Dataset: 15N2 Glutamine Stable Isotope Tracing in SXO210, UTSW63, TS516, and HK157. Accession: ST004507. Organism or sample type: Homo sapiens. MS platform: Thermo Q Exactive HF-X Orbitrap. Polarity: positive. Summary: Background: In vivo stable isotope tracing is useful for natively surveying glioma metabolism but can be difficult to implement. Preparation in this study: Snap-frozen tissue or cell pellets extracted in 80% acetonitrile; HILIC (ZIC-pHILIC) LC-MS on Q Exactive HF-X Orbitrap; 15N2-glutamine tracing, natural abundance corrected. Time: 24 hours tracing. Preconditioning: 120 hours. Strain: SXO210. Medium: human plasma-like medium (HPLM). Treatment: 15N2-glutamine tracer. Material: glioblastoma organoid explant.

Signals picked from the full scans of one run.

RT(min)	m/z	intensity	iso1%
1.10	663.453	2.2e7	55
1.10	119.086	2.0e7	5
1.10	469.078	4.3e6	-
1.10	209.153	2.9e6	-
1.10	107.085	2.7e6	-
1.10	336.326	2.5e6	28
1.10	113.060	2.4e6	-
1.10	244.190	2.3e6	-
1.10	680.480	2.2e6	-
1.10	81.070	1.7e6	-
1.10	109.101	1.7e6	-
1.12	415.211	6.7e7	18
1.12	432.238	1.8e7	20
1.12	399.250	1.7e7	16
1.12	376.259	1.6e7	20
1.12	453.166	4.7e6	30
1.12	536.164	4.0e6	42
1.12	437.193	3.7e6	-
1.12	118.065	2.7e6	-
1.12	352.320	2.7e6	26
1.12	281.138	2.4e6	-
1.12	354.336	2.2e6	23
1.12	634.451	2.1e6	-
1.12	546.399	2.1e6	-
1.12	198.185	2.0e6	-
1.12	227.127	1.7e6	-
1.14	532.384	1.8e7	29
1.14	444.331	1.7e7	22
1.14	576.410	1.5e7	32
1.14	400.305	9.7e6	21
1.14	393.285	4.9e6	29
1.14	356.279	4.0e6	22
1.14	383.279	2.8e6	26
1.14	590.425	2.3e6	33
1.14	135.080	2.2e6	-
1.14	267.172	2.1e6	-
1.14	722.504	1.9e6	48
1.14	449.286	1.9e6	-
1.14	271.154	1.8e6	-
1.14	505.389	1.7e6	56
